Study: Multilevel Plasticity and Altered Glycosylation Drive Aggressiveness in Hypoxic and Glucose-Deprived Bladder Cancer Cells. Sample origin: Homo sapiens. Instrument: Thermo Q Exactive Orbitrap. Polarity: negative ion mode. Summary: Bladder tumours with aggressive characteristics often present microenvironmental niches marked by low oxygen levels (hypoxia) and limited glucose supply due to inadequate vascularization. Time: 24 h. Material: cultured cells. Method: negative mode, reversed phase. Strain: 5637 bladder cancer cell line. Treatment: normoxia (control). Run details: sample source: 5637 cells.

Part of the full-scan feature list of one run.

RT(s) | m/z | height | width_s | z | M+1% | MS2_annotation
85 | 217.866 | 9.7e5 | 31 | - | - |
86 | 162.839 | 1.8e7 | 21 | - | - |
87 | 130.087 | 4.7e6 | 8 | 1 | 7 |
87 | 276.018 | 8.6e5 | 8 | - | - |
87 | 130.050 | 7.8e5 | 7 | - | - |
89 | 267.074 | 2.6e7 | 7 | 1 | 11 |
89 | 117.018 | 6.2e6 | 7 | 1 | 5 |
89 | 303.051 | 3.4e6 | 7 | 1 | 11 |
89 | 330.070 | 1.6e6 | 5 | 1 | 11 |
89 | 365.052 | 1.3e6 | 7 | 1 | 13 |
89 | 335.062 | 9.2e5 | 7 | - | - |
93 | 170.870 | 2.2e6 | 128 | - | - |
94 | 283.069 | 1.1e6 | 4 | - | - |
96 | 172.868 | 1.4e6 | 79 | - | - |
98 | 207.931 | 2.8e6 | 72 | - | - |
104 | 164.071 | 1.4e7 | 5 | 1 | 10 |
104 | 310.003 | 1.7e6 | 5 | - | - |
104 | 294.031 | 9.5e5 | 4 | - | - |
104 | 232.060 | 9.0e5 | 4 | - | - |
108 | 218.104 | 1.2e7 | 5 | 1 | 11 |
112 | 196.894 | 9.8e5 | 115 | - | - |
119 | 203.083 | 6.1e6 | 4 | 1 | 11 |
120 | 198.033 | 6.4e7 | 5 | 1 | 10 |
120 | 178.978 | 2.3e7 | 177 | 1 | 3 |
120 | 150.982 | 7.6e6 | 214 | 1 | 2 |
120 | 343.964 | 4.8e6 | 4 | 1 | 14 |
120 | 327.992 | 2.5e6 | 4 | 1 | 11 |
120 | 266.021 | 2.1e6 | 4 | - | - |
120 | 333.935 | 1.8e6 | 4 | - | - |
120 | 286.008 | 1.2e6 | 4 | - | - |
120 | 332.013 | 1.2e6 | 4 | - | - |
120 | 335.932 | 1.1e6 | 4 | - | - |
120 | 360.955 | 1.1e6 | 4 | - | - |
120 | 181.006 | 1.0e6 | 4 | - | - |
120 | 342.956 | 9.1e5 | 4 | - | - |
120 | 304.018 | 8.9e5 | 4 | - | - |
120 | 162.056 | 7.7e5 | 4 | - | - |
121 | 206.973 | 2.0e6 | 117 | 1 | 5 |
121 | 145.050 | 1.3e6 | 7 | - | - |
125 | 181.050 | 8.0e5 | 4 | - | - |
132 | 190.054 | 1.6e6 | 4 | - | - |
133 | 239.904 | 8.9e5 | 295 | - | - |
141 | 159.066 | 1.2e6 | 8 | - | - |
144 | 165.019 | 2.2e6 | 16 | 1 | 8 |
148 | 129.055 | 7.7e5 | 41 | - | - |
152 | 186.113 | 1.5e6 | 5 | - | - |
156 | 209.046 | 7.6e6 | 8 | 1 | 11 |
158 | 192.066 | 1.4e6 | 4 | - | - |
161 | 131.071 | 7.9e5 | 17 | - | - |
162 | 173.082 | 4.6e6 | 7 | 1 | 8 |
162 | 256.956 | 1.7e6 | 205 | - | - |
166 | 159.102 | 1.4e6 | 8 | 1 | 10 |
173 | 200.129 | 7.4e5 | 5 | - | - |
174 | 171.066 | 1.2e6 | 10 | 1 | 11 |
175 | 353.050 | 1.4e6 | 5 | - | - |
180 | 423.179 | 8.4e5 | 7 | - | - |
183 | 157.087 | 8.0e5 | 21 | 1 | 11 |
186 | 228.961 | 6.1e6 | 207 | - | - |
186 | 250.908 | 1.1e6 | 192 | - | - |
186 | 195.968 | 7.7e5 | 205 | - | - |
190 | 187.097 | 9.2e6 | 7 | 1 | 10 |
191 | 226.028 | 1.6e6 | 5 | - | - |
195 | 240.044 | 1.2e6 | 5 | - | - |
200 | 214.145 | 2.6e6 | 7 | - | - |
201 | 249.033 | 1.7e6 | 5 | 1 | 13 |
204 | 145.086 | 3.7e6 | 9 | 1 | 8 |
205 | 121.029 | 1.2e6 | 418 | - | - |
216 | 182.988 | 3.5e7 | 13 | 1 | 3 |
216 | 112.985 | 1.5e7 | 16 | 1 | 2 |
216 | 228.994 | 7.2e6 | 13 | 1 | 4 |
216 | 366.986 | 1.1e6 | 10 | - | - |
217 | 245.985 | 3.7e6 | 16 | 1 | 4 |
217 | 132.991 | 1.5e6 | 13 | - | - |
217 | 296.982 | 9.4e5 | 17 | - | - |
221 | 201.113 | 1.3e6 | 7 | 1 | 11 |
222 | 230.140 | 2.6e6 | 9 | 1 | 12 |
224 | 159.102 | 1.8e6 | 8 | - | - |
225 | 138.019 | 1.4e6 | 17 | 1 | 7 |
225 | 168.103 | 1.1e6 | 8 | - | - |
225 | 171.102 | 9.7e5 | 16 | 1 | 11 |
230 | 228.161 | 3.9e6 | 6 | 1 | 13 |
239 | 308.865 | 1.8e6 | 262 | - | - |
239 | 306.939 | 7.2e5 | 224 | - | - |
244 | 190.928 | 8.3e6 | 307 | - | - |
247 | 146.938 | 7.2e6 | 266 | - | - |
251 | 159.102 | 8.4e5 | 9 | - | - |
255 | 215.129 | 1.1e6 | 7 | 1 | 10 |
255 | 211.098 | 1.1e6 | 9 | 1 | 13 |
263 | 242.177 | 2.9e7 | 7 | 1 | 14 | C13H24NO3-
263 | 103.919 | 1.4e6 | 330 | - | - |
263 | 180.919 | 1.2e6 | 265 | - | - |
263 | 342.102 | 1.2e6 | 7 | - | - |
263 | 183.004 | 7.7e5 | 12 | - | - |
265 | 171.102 | 2.3e6 | 8 | 1 | 9 |
267 | 104.927 | 8.3e5 | 275 | - | - |
272 | 401.089 | 1.1e6 | 8 | 1 | 22 |
273 | 337.878 | 7.7e5 | 193 | - | - |
274 | 102.948 | 1.4e6 | 299 | - | - |
285 | 240.911 | 3.4e6 | 315 | - | - |
285 | 320.887 | 3.1e6 | 274 | - | - |
290 | 194.905 | 7.7e5 | 306 | - | - |
294 | 251.097 | 3.6e6 | 9 | 1 | 10 |
298 | 173.118 | 1.1e6 | 9 | 1 | 11 |
303 | 236.980 | 1.1e6 | 25 | 1 | 8 |
304 | 183.102 | 8.6e5 | 8 | - | - |
306 | 209.085 | 1.9e6 | 8 | 1 | 9 |
306 | 221.082 | 1.7e6 | 10 | 1 | 12 |
310 | 297.172 | 7.8e5 | 9 | 1 | 20 |
314 | 170.884 | 9.3e5 | 310 | - | - |
315 | 484.270 | 1.6e7 | 8 | 1 | 24 | LPC 12:0, C20H42NO7P [M+HCOO]-
315 | 224.909 | 6.5e6 | 270 | - | - |
315 | 501.260 | 1.3e6 | 8 | - | - |
315 | 474.241 | 1.2e6 | 8 | 1 | 26 |
315 | 630.201 | 7.6e5 | 8 | 1 | 30 |
316 | 240.903 | 8.6e5 | 157 | - | - |
317 | 195.906 | 1.2e6 | 266 | - | - |
317 | 212.885 | 1.0e6 | 311 | - | - |
320 | 299.198 | 3.1e6 | 7 | 1 | 15 |
320 | 351.219 | 7.6e5 | 8 | 1 | 21 |
324 | 214.880 | 1.8e7 | 311 | - | - |
324 | 168.887 | 3.2e6 | 308 | - | - |
324 | 122.893 | 1.3e6 | 368 | - | - |
325 | 141.867 | 2.8e6 | 306 | - | - |
325 | 199.887 | 2.2e6 | 291 | - | - |
325 | 243.161 | 9.9e5 | 6 | - | - |
327 | 484.269 | 9.0e7 | 8 | 1 | 23 | LPC 12:0, C20H42NO7P [M+HCOO]-
327 | 197.890 | 6.4e6 | 301 | - | - |
327 | 501.260 | 5.9e6 | 8 | 1 | 23 |
327 | 474.241 | 5.2e6 | 8 | 1 | 22 |
327 | 424.248 | 2.8e6 | 8 | 1 | 23 |
327 | 923.542 | 2.7e6 | 6 | 1 | 48 |
327 | 153.899 | 2.6e6 | 290 | - | - |
327 | 584.195 | 2.3e6 | 9 | 1 | 25 |
327 | 152.978 | 2.3e6 | 95 | - | - |
327 | 614.228 | 2.1e6 | 9 | 1 | 26 |
327 | 630.201 | 2.1e6 | 9 | 1 | 20 |
327 | 180.899 | 1.9e6 | 316 | - | - |
327 | 126.880 | 1.9e6 | 98 | - | - |
327 | 136.909 | 1.6e6 | 293 | - | - |
327 | 552.257 | 1.4e6 | 9 | 1 | 25 |
327 | 180.973 | 1.3e6 | 14 | - | - |
327 | 128.877 | 1.2e6 | 38 | - | - |
328 | 207.919 | 3.1e6 | 278 | - | - |
328 | 163.928 | 1.4e6 | 259 | - | - |
328 | 123.901 | 1.4e6 | 300 | - | - |
328 | 230.956 | 8.8e5 | 104 | - | - |
328 | 155.897 | 8.4e5 | 274 | - | - |
329 | 187.861 | 1.7e7 | 404 | - | - |
329 | 191.855 | 1.7e6 | 400 | - | - |
329 | 143.865 | 1.7e6 | 402 | - | - |
330 | 189.858 | 1.1e7 | 404 | - | - |
330 | 185.865 | 1.1e6 | 398 | - | - |
330 | 270.208 | 1.1e6 | 7 | 1 | 20 | C15H28NO3-
330 | 239.060 | 1.1e6 | 8 | - | - |
330 | 294.983 | 9.2e5 | 8 | - | - |
332 | 216.877 | 5.4e6 | 304 | - | - |
332 | 186.897 | 7.6e5 | 290 | - | - |
333 | 241.899 | 6.9e6 | 262 | - | - |
333 | 223.912 | 7.6e5 | 302 | - | - |
345 | 189.931 | 1.7e6 | 380 | 1 | 5 |
348 | 158.978 | 2.7e6 | 296 | - | - |
349 | 143.107 | 1.1e6 | 381 | - | - |
359 | 293.177 | 1.3e6 | 7 | 1 | 21 | C17H25O4-
359 | 469.366 | 1.0e6 | 8 | 1 | 30 |
371 | 304.915 | 1.4e6 | 184 | - | - |
378 | 162.839 | 3.4e6 | 41 | - | - |
381 | 146.961 | 1.1e6 | 376 | - | - |
382 | 174.956 | 1.6e7 | 392 | - | - |
383 | 160.842 | 3.7e6 | 5 | - | - |
383 | 162.839 | 3.5e6 | 5 | - | - |
383 | 164.927 | 1.9e6 | 401 | - | - |
390 | 146.938 | 5.1e6 | 58 | - | - |
390 | 145.941 | 1.4e6 | 381 | - | - |
391 | 239.129 | 2.4e6 | 8 | 1 | 15 |
395 | 327.230 | 1.3e6 | 8 | 1 | 20 |
395 | 512.301 | 1.3e6 | 7 | 1 | 25 | LPC 14:0, C22H46NO7P [M+HCOO]-
396 | 287.082 | 2.2e6 | 7 | 1 | 12 |
396 | 459.204 | 2.1e6 | 7 | 1 | 30 |
396 | 303.054 | 1.9e6 | 7 | 1 | 10 |
396 | 157.123 | 1.6e6 | 8 | 1 | 9 |
398 | 162.839 | 4.0e6 | 19 | - | - |
398 | 141.867 | 2.4e6 | 100 | - | - |
402 | 194.082 | 3.1e6 | 7 | 1 | 9 |
407 | 242.083 | 3.9e6 | 7 | 1 | 14 |
407 | 191.946 | 3.2e6 | 393 | - | - |
411 | 162.839 | 4.1e6 | 13 | - | - |
415 | 225.927 | 7.7e5 | 208 | - | - |
423 | 162.839 | 4.7e6 | 9 | - | - |
425 | 538.317 | 1.4e6 | 16 | 1 | 29 |
425 | 210.867 | 1.1e6 | 153 | - | - |
428 | 158.978 | 2.6e6 | 22 | - | - |
428 | 208.937 | 7.3e5 | 199 | - | - |
439 | 524.280 | 8.0e5 | 7 | 1 | 30 |
441 | 500.280 | 1.3e6 | 5 | 1 | 30 |
443 | 171.139 | 1.1e6 | 295 | 1 | 11 |
443 | 301.098 | 8.3e5 | 7 | - | - |
453 | 162.839 | 6.0e6 | 29 | - | - |
453 | 158.978 | 2.4e6 | 18 | - | - |
455 | 540.332 | 2.1e6 | 7 | 1 | 27 |
455 | 136.862 | 7.1e5 | 241 | - | - |
